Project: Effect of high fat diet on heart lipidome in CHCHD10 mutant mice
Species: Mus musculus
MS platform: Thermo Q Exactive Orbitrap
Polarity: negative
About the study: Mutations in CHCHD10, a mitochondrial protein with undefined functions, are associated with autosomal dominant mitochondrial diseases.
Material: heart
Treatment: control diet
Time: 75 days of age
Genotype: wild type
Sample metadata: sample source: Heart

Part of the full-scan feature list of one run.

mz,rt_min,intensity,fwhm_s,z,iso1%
277.059,1.97,1.6e6,7,-,-
303.050,1.97,1.5e6,7,1,14
306.077,1.97,1.4e6,15,1,16
293.043,1.97,1.3e6,8,-,-
507.907,1.97,1.2e6,6,-,-
580.972,1.97,1.2e6,6,-,-
207.969,1.97,1.2e6,8,-,-
510.010,1.97,1.2e6,9,-,-
252.055,1.97,9.8e5,8,-,-
214.024,1.97,9.3e5,8,-,-
523.881,1.97,8.9e5,5,-,-
330.999,1.97,8.8e5,7,-,-
418.001,1.97,8.8e5,6,-,-
614.917,1.97,8.3e5,6,-,-
509.904,1.97,8.1e5,7,-,-
440.029,1.97,7.8e5,6,-,-
759.917,1.97,7.6e5,6,-,-
256.050,1.97,7.5e5,8,-,-
249.022,1.99,7.8e6,7,1,3
392.088,1.99,6.6e6,8,1,13
381.066,1.99,4.8e6,6,1,11
430.044,1.99,3.6e6,7,1,10
537.007,1.99,3.2e6,5,1,14
574.963,1.99,3.1e6,6,1,12
472.055,1.99,2.3e6,9,1,15
612.920,1.99,2.0e6,6,-,-
499.052,1.99,1.7e6,6,1,5
471.070,1.99,1.5e6,10,1,20
414.070,1.99,1.4e6,7,-,-
521.033,1.99,1.2e6,5,-,-
662.023,1.99,9.3e5,5,1,23
630.121,1.99,8.9e5,6,-,-
505.107,1.99,8.8e5,5,-,-
543.062,1.99,8.2e5,5,-,-
411.993,1.99,7.4e5,5,-,-
267.074,2.01,3.8e7,9,1,11
368.077,2.01,5.6e6,8,1,13
357.055,2.01,5.5e6,6,1,12
380.082,2.01,4.4e6,7,1,11
302.066,2.01,2.6e6,8,1,12
279.039,2.01,2.0e6,8,1,11
391.104,2.01,1.9e6,7,1,12
351.035,2.01,1.2e6,8,1,15
335.061,2.01,8.7e5,9,1,13
243.062,2.03,1.6e6,8,1,11
312.095,2.05,4.5e6,9,1,14
305.013,2.05,2.0e6,6,1,11
226.996,2.05,1.4e6,8,-,-
333.094,2.07,8.3e5,7,1,16
356.121,2.08,1.2e6,8,1,19
218.103,2.10,3.9e6,8,1,10
514.285,2.24,9.1e5,8,1,29
242.177,2.58,1.1e6,10,1,15
374.245,3.29,3.5e6,10,1,22
420.251,3.29,2.3e6,8,1,23
437.241,3.29,1.3e6,8,1,23
265.148,3.92,9.0e5,9,1,12
643.290,4.25,8.9e5,10,1,34
568.269,4.29,1.9e6,10,1,32
619.290,4.43,1.6e7,8,1,33
311.169,4.49,2.4e6,13,1,18
595.290,4.55,1.6e6,10,1,31
507.273,4.98,4.7e6,7,1,26
1179.663,5.00,2.3e6,8,1,74
621.304,5.00,1.6e6,8,1,33
612.331,5.02,7.9e7,9,1,35
680.318,5.02,2.9e6,10,1,37
552.310,5.02,1.9e6,8,1,31
629.321,5.02,1.7e6,10,1,35
664.303,5.02,1.4e6,10,1,41
602.302,5.02,1.4e6,9,1,31
325.184,5.13,3.1e6,23,1,21
507.272,5.19,5.3e6,8,1,30
1091.611,5.21,1.6e6,8,1,71
524.278,5.23,1.0e8,8,1,30
588.331,5.23,3.2e7,7,1,33
1049.564,5.23,3.4e6,7,1,66
1067.610,5.23,2.6e6,7,1,57
656.318,5.23,9.2e5,10,1,31
528.309,5.23,8.5e5,8,1,37
1071.546,5.23,7.4e5,8,1,66
592.266,5.25,2.2e6,17,1,35
609.257,5.27,8.3e5,16,1,30
538.315,5.31,2.2e6,13,1,28
564.331,5.34,1.6e7,8,1,30
621.305,5.34,8.4e5,9,1,31
1043.611,5.36,9.5e5,8,1,57
632.318,5.36,7.9e5,8,1,32
614.347,5.38,3.7e6,7,1,34
1025.564,5.40,7.4e5,7,1,57
500.278,5.42,2.0e7,8,1,28
552.273,5.44,2.1e6,8,1,29
450.263,5.44,8.8e5,8,1,27
568.266,5.44,8.5e5,8,1,26
476.278,5.54,3.8e6,7,1,26
319.228,5.54,2.0e6,7,1,20
571.289,5.54,1.9e6,7,1,28
564.331,5.56,2.5e7,7,1,30
632.318,5.56,1.6e6,8,1,28
581.321,5.56,9.1e5,8,1,30
504.310,5.56,8.1e5,7,1,26
526.295,5.58,1.4e6,7,1,28
339.200,5.66,2.9e6,13,1,21
597.305,5.68,2.8e6,8,1,31
590.347,5.68,1.8e6,8,1,34
614.347,5.69,8.4e6,8,1,35
509.288,5.71,6.7e6,7,1,26
476.278,5.71,6.0e6,8,1,26
483.273,5.77,1.8e7,7,1,24
551.261,5.79,1.1e6,7,1,23
526.294,5.87,9.8e6,8,1,31
594.282,5.87,8.7e5,7,1,32
540.331,5.93,9.2e6,8,1,28
608.319,5.93,8.6e5,8,1,27
616.363,6.01,1.4e6,8,1,32
634.334,6.07,1.7e6,7,1,33
573.390,6.07,1.4e6,8,1,28
566.346,6.09,2.2e7,8,1,30
583.336,6.09,1.1e6,6,1,26
1061.679,6.12,1.7e6,6,1,54
460.283,6.14,1.6e6,7,1,25
452.278,6.14,1.3e6,8,1,26
592.303,6.14,8.6e5,10,-,-
540.331,6.16,1.4e8,8,1,27
1035.663,6.16,8.6e6,7,1,57
480.309,6.16,6.1e6,8,1,26
530.302,6.16,1.9e6,8,1,32
1530.995,6.16,1.4e6,6,1,81
608.318,6.18,4.1e6,10,1,26
557.321,6.18,2.6e6,10,1,30
1103.650,6.18,1.7e6,8,1,54
528.310,6.20,1.6e6,7,1,27
1068.723,6.26,1.1e6,7,1,60
573.390,6.28,2.7e7,8,1,30
485.338,6.28,5.1e6,8,1,25
572.384,6.28,1.8e6,9,-,-
641.378,6.28,1.5e6,8,1,26
513.369,6.28,8.8e5,9,1,42
590.381,6.28,8.1e5,9,1,31
1094.738,6.30,1.0e6,7,1,60
566.346,6.32,3.1e7,9,1,30
634.334,6.32,1.6e6,9,1,33
506.325,6.32,1.1e6,9,1,27
583.336,6.32,8.4e5,10,1,39
592.362,6.32,7.3e5,8,1,33
973.627,6.36,9.2e5,7,1,60
452.278,6.37,2.3e7,8,1,23
520.266,6.39,1.6e6,8,1,18
485.338,6.49,3.6e7,8,1,26
553.325,6.49,2.0e6,9,1,26
971.683,6.49,1.3e6,6,1,48
570.316,6.49,8.4e5,8,1,24
484.332,6.51,2.5e6,7,-,-
964.638,6.51,1.8e6,6,1,51
478.294,6.53,2.9e7,8,1,26
546.281,6.53,1.6e6,10,1,25
599.320,6.59,3.4e7,8,1,30
524.336,6.59,6.4e6,8,1,29
667.308,6.61,1.2e6,8,1,40
524.300,6.67,1.4e6,9,1,27
698.287,6.67,8.5e5,7,1,33
526.352,6.75,8.0e5,8,1,29
621.335,6.77,2.0e6,11,1,37
554.347,6.77,1.4e6,8,1,27
436.284,6.88,1.5e7,8,1,23
511.304,6.88,4.0e6,8,1,25
504.271,6.88,1.5e6,8,1,26
462.300,7.04,8.7e6,8,1,25
530.287,7.04,9.3e5,8,1,25
568.363,7.16,2.3e6,10,1,30
297.243,7.43,1.1e6,8,1,18
636.349,7.45,4.4e6,13,1,32
558.333,7.45,1.7e6,12,1,41
568.362,7.47,1.1e8,9,1,30
1091.726,7.47,6.6e6,7,1,55
480.309,7.47,4.7e6,8,1,23
508.340,7.47,3.9e6,9,1,26
585.352,7.47,2.7e6,13,1,30
1159.713,7.47,1.5e6,9,1,61
620.334,7.47,1.0e6,13,1,32
1108.716,7.47,7.4e5,10,1,50
704.337,7.48,9.6e5,15,-,-
485.069,7.60,1.3e6,8,1,24
480.310,7.78,1.0e8,9,1,26
961.627,7.78,8.9e6,8,1,56
548.297,7.78,4.9e6,14,1,28
983.609,7.78,3.0e6,10,1,59
565.288,7.80,1.9e6,14,1,28
578.287,7.80,8.5e5,12,-,-
616.285,7.84,1.0e6,15,-,-
506.325,7.86,7.7e5,9,1,27
327.233,7.91,6.2e6,8,1,25
649.367,8.06,1.4e6,12,1,35
303.233,8.38,3.2e6,11,1,20
464.315,8.46,9.3e6,10,1,26
532.303,8.46,1.2e6,10,1,28
325.185,8.75,8.0e5,10,1,20
311.169,8.75,7.9e5,11,1,20
279.233,8.77,9.0e5,11,1,20
578.349,8.81,9.0e5,11,1,30
971.508,8.91,9.7e5,10,1,56
604.365,8.93,2.5e6,9,1,34
577.346,8.93,9.4e5,9,-,-
329.249,9.09,8.0e5,9,1,23
923.508,9.18,1.8e6,11,1,50
465.305,9.28,5.6e6,10,1,31
923.508,9.46,4.9e6,10,1,50
945.489,9.46,9.9e5,10,1,56
923.507,9.77,5.8e6,11,1,51
945.489,9.77,1.3e6,12,1,50
492.347,10.43,8.4e5,10,1,26
925.524,10.83,8.2e5,12,1,53
632.396,10.85,1.3e6,10,1,35
923.508,11.43,2.2e6,11,1,51
604.463,11.97,1.0e6,11,1,33
830.500,12.51,1.0e6,13,1,52
881.520,12.67,1.1e6,12,1,53
922.562,13.02,1.5e6,12,1,57
819.520,13.02,1.0e6,11,1,52
784.494,13.32,7.6e5,12,1,52
822.531,13.49,1.9e6,13,1,53
898.561,13.63,2.7e6,13,1,59
848.545,13.70,4.8e6,21,1,51
881.519,13.74,4.3e6,11,1,60
769.503,13.74,2.2e6,11,1,48
834.509,13.76,7.9e5,12,1,52
907.536,13.88,1.4e6,12,1,55
771.519,13.96,1.4e6,17,1,48
806.498,14.08,1.7e6,11,1,42
745.550,14.10,1.3e6,12,1,46
1010.535,14.10,8.7e5,21,1,51
798.529,14.10,7.4e5,12,1,46
943.551,14.12,2.5e6,19,-,-
874.560,14.22,8.4e7,14,1,55
891.550,14.22,2.3e6,19,1,58
864.532,14.22,1.4e6,17,1,58
944.554,14.22,8.7e5,19,-,-
942.547,14.23,4.2e6,19,-,-
832.514,14.23,1.7e6,15,-,-
857.519,14.35,2.2e7,10,1,50
824.545,14.35,2.7e6,16,1,49
925.506,14.35,1.2e6,12,1,54
793.502,14.39,1.1e6,13,1,50
810.508,14.45,1.9e6,12,1,50
883.534,14.49,3.1e7,13,1,53
951.522,14.49,2.0e6,14,1,55
760.492,14.53,6.8e6,12,1,47
848.545,14.53,1.8e6,13,1,51
774.529,14.58,1.0e6,14,1,50
836.546,14.72,1.8e6,12,1,53
833.519,14.74,6.6e6,12,1,49
900.576,14.80,1.6e6,14,1,53
800.545,14.82,2.2e6,28,1,45
850.560,14.86,3.1e7,13,1,53
918.548,14.86,2.8e6,13,1,50
867.550,14.88,1.4e6,14,1,49
808.514,14.88,1.2e6,15,1,50
840.532,14.88,7.3e5,12,1,52
859.534,14.90,9.7e6,14,1,50
876.575,14.99,2.1e6,14,1,52
786.508,15.03,5.2e7,13,1,51
769.503,15.03,1.6e6,13,1,51
824.545,15.03,1.3e6,24,1,48
854.495,15.05,3.6e6,15,1,53
1574.021,15.05,1.1e6,9,1,100
790.501,15.09,1.4e6,13,1,53
922.483,15.09,8.8e5,16,1,49
871.485,15.11,1.2e6,15,1,47
733.550,15.13,1.3e6,13,1,45
736.493,15.22,2.1e6,12,1,48
843.551,15.30,7.9e5,15,1,54
828.563,15.32,2.0e7,13,1,44
826.561,15.32,1.3e7,14,1,58
894.548,15.32,1.4e6,13,1,57
859.534,15.38,1.9e6,14,-,-
760.492,15.38,1.1e6,13,1,44
812.547,15.42,7.8e5,12,1,51
745.503,15.48,2.0e7,13,1,45
813.491,15.50,1.6e6,13,1,46
885.550,15.54,2.2e6,13,1,53
1195.732,15.56,7.7e5,12,1,75
771.518,15.61,3.5e6,15,1,46
871.534,15.61,3.2e6,13,1,54
812.523,15.63,2.4e6,12,1,53
1179.737,15.63,2.4e6,13,1,66
753.542,15.73,1.3e7,14,1,43
762.508,15.73,8.7e6,13,1,47
775.517,15.73,9.0e5,15,1,70
830.497,15.73,8.6e5,12,1,48
752.536,15.73,8.4e5,13,-,-
773.534,15.81,2.1e6,13,1,44
774.508,15.81,1.3e6,13,-,-
944.563,15.81,1.1e6,7,1,49
788.520,15.83,1.7e6,12,1,49
918.548,15.87,3.5e6,30,-,-
867.550,15.87,2.0e6,31,1,54
850.670,15.96,1.0e6,14,1,49
850.561,16.00,4.7e8,13,1,52
790.537,16.00,3.8e6,14,1,56
840.532,16.00,3.5e6,15,1,56
919.551,16.00,2.3e6,30,-,-
212.642,16.00,1.1e6,14,-,-
740.547,16.02,1.8e7,13,1,46
739.540,16.06,1.1e6,13,-,-
876.576,16.13,4.8e7,14,1,56
909.550,16.17,2.3e7,13,1,55
738.508,16.17,2.6e6,12,1,41
944.563,16.19,1.2e6,13,1,73
770.513,16.23,1.3e7,12,1,53
812.524,16.29,7.8e5,13,1,48
750.529,16.33,6.2e6,12,1,47
815.554,16.35,2.2e6,10,1,48
737.538,16.35,8.1e5,12,1,49
764.556,16.37,1.3e6,10,1,44
747.566,16.38,5.0e7,12,1,46
902.592,16.38,1.9e6,12,1,59
687.540,16.38,1.2e6,12,1,44
1537.095,16.40,1.9e6,8,1,94
856.511,16.44,2.8e6,10,1,61
834.529,16.46,1.7e8,10,1,52
744.498,16.48,9.1e5,10,-,-
782.638,16.52,9.4e6,11,1,45
776.545,16.52,6.9e6,19,1,50
894.547,16.54,3.1e6,10,1,50
766.538,16.54,2.3e6,13,-,-
826.561,16.56,2.5e8,13,1,50
816.532,16.56,2.2e6,11,1,49
843.549,16.56,1.7e6,11,1,37
206.643,16.56,7.4e5,9,-,-
848.543,16.58,1.2e6,15,1,71
767.541,16.61,1.3e6,11,1,42
773.582,16.65,3.1e6,10,1,47
953.536,16.65,1.9e6,14,1,59
221.390,16.67,1.0e6,11,-,-
864.577,16.67,7.7e5,15,1,76
885.550,16.69,3.8e8,13,1,53
852.576,16.69,6.6e7,13,1,52
821.535,16.69,1.5e6,14,1,53
1544.070,16.71,2.8e6,9,1,93
1570.083,16.73,2.7e6,10,1,93
762.508,16.77,2.6e8,11,1,48
1526.022,16.77,6.0e6,8,1,87
911.565,16.77,5.9e6,11,1,52
830.497,16.77,2.4e6,11,1,47
1552.037,16.82,4.7e6,9,1,112
1578.056,16.86,4.5e6,7,1,103
746.513,16.86,1.4e6,10,-,-
874.561,16.86,8.0e5,10,1,64
788.524,16.88,2.5e8,10,1,51
856.511,16.88,2.3e6,13,1,59
1520.069,16.88,1.8e6,8,1,89
834.565,16.90,7.2e7,11,1,53
1546.084,16.90,4.6e6,9,1,108
1592.127,16.94,1.6e6,9,1,92
902.552,16.94,7.3e5,13,1,54
802.561,16.96,1.5e8,11,1,48
1560.124,16.96,1.9e6,9,1,99
742.539,16.96,1.9e6,10,1,52
870.548,16.96,1.8e6,14,1,39
1537.052,16.96,9.2e5,11,1,106
721.503,16.98,2.9e6,11,1,44
1586.137,16.98,1.2e6,11,1,95
861.550,17.00,4.3e7,11,1,52
810.529,17.00,2.6e7,15,1,52
1573.103,17.00,8.0e5,15,1,52
747.519,17.01,1.2e8,13,1,45
1505.079,17.01,1.7e6,10,1,100
1496.043,17.03,2.3e6,9,1,83
828.576,17.05,6.8e7,13,1,50
860.581,17.05,7.6e6,13,1,46
864.577,17.05,6.2e6,11,1,55
815.506,17.05,1.1e6,15,1,52
1531.094,17.07,1.2e6,10,1,90
836.543,17.11,3.9e6,15,1,52
845.567,17.11,7.7e5,10,1,51
814.540,17.13,3.6e6,18,1,53
896.564,17.13,1.4e6,13,1,54
824.545,17.15,2.1e6,14,1,49
749.581,17.21,4.5e6,12,1,45
797.534,17.21,4.0e6,10,1,48
840.576,17.21,8.4e5,13,1,50
806.496,17.24,1.2e6,10,1,45
904.569,17.24,1.1e6,9,1,49
738.509,17.28,5.5e7,10,1,45
836.581,17.30,3.7e7,10,1,53
786.529,17.30,7.8e6,11,1,44
862.596,17.30,7.8e6,10,1,56
818.535,17.30,2.6e6,12,1,55
920.564,17.30,1.7e6,11,1,57
1546.084,17.30,1.2e6,7,1,116
1504.038,17.30,9.6e5,7,1,99
1556.106,17.30,8.0e5,9,1,107
852.576,17.32,8.5e7,10,1,52
792.551,17.32,1.0e6,17,1,40
869.566,17.32,9.4e5,14,1,46
1572.100,17.36,1.9e6,9,1,92
776.521,17.36,1.4e6,11,1,47
842.548,17.36,8.3e5,10,1,62
764.524,17.38,9.6e7,11,1,47
832.512,17.38,1.7e6,15,1,60
